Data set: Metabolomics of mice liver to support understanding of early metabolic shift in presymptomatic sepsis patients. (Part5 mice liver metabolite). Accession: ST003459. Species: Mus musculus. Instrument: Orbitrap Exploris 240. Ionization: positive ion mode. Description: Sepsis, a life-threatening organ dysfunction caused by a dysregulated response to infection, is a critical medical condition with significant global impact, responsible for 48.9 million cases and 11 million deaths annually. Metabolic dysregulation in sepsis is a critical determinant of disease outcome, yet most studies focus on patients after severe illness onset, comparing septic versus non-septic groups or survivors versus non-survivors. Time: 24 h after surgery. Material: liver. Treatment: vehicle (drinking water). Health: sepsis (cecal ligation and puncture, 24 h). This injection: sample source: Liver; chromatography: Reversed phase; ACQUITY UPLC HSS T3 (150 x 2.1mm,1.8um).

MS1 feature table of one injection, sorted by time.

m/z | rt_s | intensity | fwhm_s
298.347 | 580 | 1.4e5 | 4
185.117 | 581 | 1.0e6 | 4
397.304 | 581 | 3.5e5 | 4
227.164 | 581 | 3.0e5 | 5
593.443 | 581 | 3.0e5 | 16
387.274 | 581 | 2.2e5 | 5
199.133 | 581 | 1.8e5 | 5
332.280 | 581 | 1.4e5 | 4
121.101 | 581 | 1.3e5 | 17
716.437 | 581 | 1.3e6 | 9
231.159 | 581 | 8.0e5 | 4
325.178 | 581 | 2.5e5 | 6
139.112 | 581 | 2.4e5 | 4
301.216 | 582 | 1.5e5 | 3
672.411 | 583 | 9.9e5 | 9
628.385 | 583 | 8.2e5 | 9
557.414 | 583 | 1.5e5 | 11
318.264 | 584 | 5.9e5 | 7
788.039 | 584 | 1.6e5 | 3
71.049 | 584 | 1.3e5 | 3
441.330 | 584 | 1.3e5 | 3
211.133 | 584 | 1.2e5 | 22
584.359 | 584 | 5.7e5 | 9
372.347 | 584 | 4.7e5 | 4
540.332 | 584 | 3.5e5 | 9
394.329 | 584 | 2.6e5 | 3
496.306 | 584 | 2.3e5 | 9
177.112 | 584 | 1.6e5 | 4
444.362 | 585 | 3.7e5 | 4
449.317 | 585 | 1.6e5 | 3
343.296 | 587 | 2.1e5 | 5
267.194 | 587 | 1.4e5 | 8
535.400 | 587 | 1.3e5 | 14
267.268 | 588 | 1.4e5 | 41
227.200 | 588 | 2.6e5 | 5
406.121 | 588 | 2.1e5 | 5
209.190 | 589 | 1.6e5 | 27
571.931 | 590 | 1.5e5 | 20
272.258 | 590 | 1.3e5 | 12
383.141 | 591 | 2.1e5 | 3
299.221 | 591 | 1.3e5 | 3
214.217 | 592 | 2.4e5 | 3
240.232 | 592 | 1.1e5 | 4
339.214 | 592 | 1.1e5 | 3
189.112 | 592 | 1.4e5 | 9
301.238 | 593 | 1.6e5 | 3
782.570 | 593 | 1.1e5 | 52
343.332 | 594 | 6.9e5 | 4
289.237 | 595 | 1.8e5 | 4
311.220 | 595 | 1.5e5 | 7
276.290 | 596 | 1.2e5 | 3
285.242 | 596 | 3.1e5 | 10
412.379 | 596 | 1.3e5 | 3
329.211 | 598 | 2.0e5 | 4
243.195 | 598 | 1.9e5 | 9
127.112 | 598 | 1.4e5 | 7
356.353 | 598 | 1.4e5 | 3
614.448 | 598 | 1.3e5 | 3
120.102 | 598 | 1.1e5 | 15
590.322 | 598 | 4.3e5 | 5
571.429 | 598 | 2.5e5 | 21
570.421 | 598 | 1.7e5 | 4
513.387 | 598 | 1.4e5 | 11
806.570 | 598 | 1.3e5 | 3
199.126 | 598 | 1.1e5 | 27
480.157 | 599 | 4.6e5 | 4
371.101 | 599 | 4.2e5 | 5
297.082 | 599 | 3.7e5 | 4
223.064 | 599 | 2.6e5 | 3
167.055 | 599 | 2.0e5 | 3
526.395 | 599 | 1.9e5 | 4
445.120 | 600 | 4.7e5 | 3
482.369 | 600 | 1.5e5 | 3
358.241 | 601 | 1.3e5 | 7
549.918 | 601 | 1.3e5 | 20
566.322 | 602 | 4.7e5 | 4
542.322 | 602 | 1.4e6 | 4
367.251 | 602 | 1.4e5 | 3
687.244 | 602 | 1.3e5 | 3
400.342 | 602 | 1.3e5 | 3
272.258 | 603 | 1.2e6 | 5
353.230 | 603 | 3.6e5 | 9
294.240 | 604 | 3.1e5 | 5
502.293 | 604 | 2.3e5 | 3
549.416 | 604 | 2.0e5 | 15
309.240 | 604 | 1.2e5 | 28
269.211 | 604 | 1.1e5 | 67
360.363 | 608 | 1.7e5 | 4
228.232 | 610 | 1.0e6 | 4
250.214 | 610 | 1.7e5 | 5
314.277 | 610 | 1.1e5 | 7
299.258 | 612 | 7.8e5 | 11
313.274 | 612 | 4.9e5 | 11
321.240 | 612 | 1.4e5 | 9
281.247 | 613 | 1.4e5 | 75
470.812 | 613 | 1.8e5 | 5
483.816 | 613 | 1.2e5 | 4
387.322 | 613 | 1.1e5 | 3
485.811 | 614 | 6.6e5 | 6
503.822 | 614 | 3.1e5 | 6
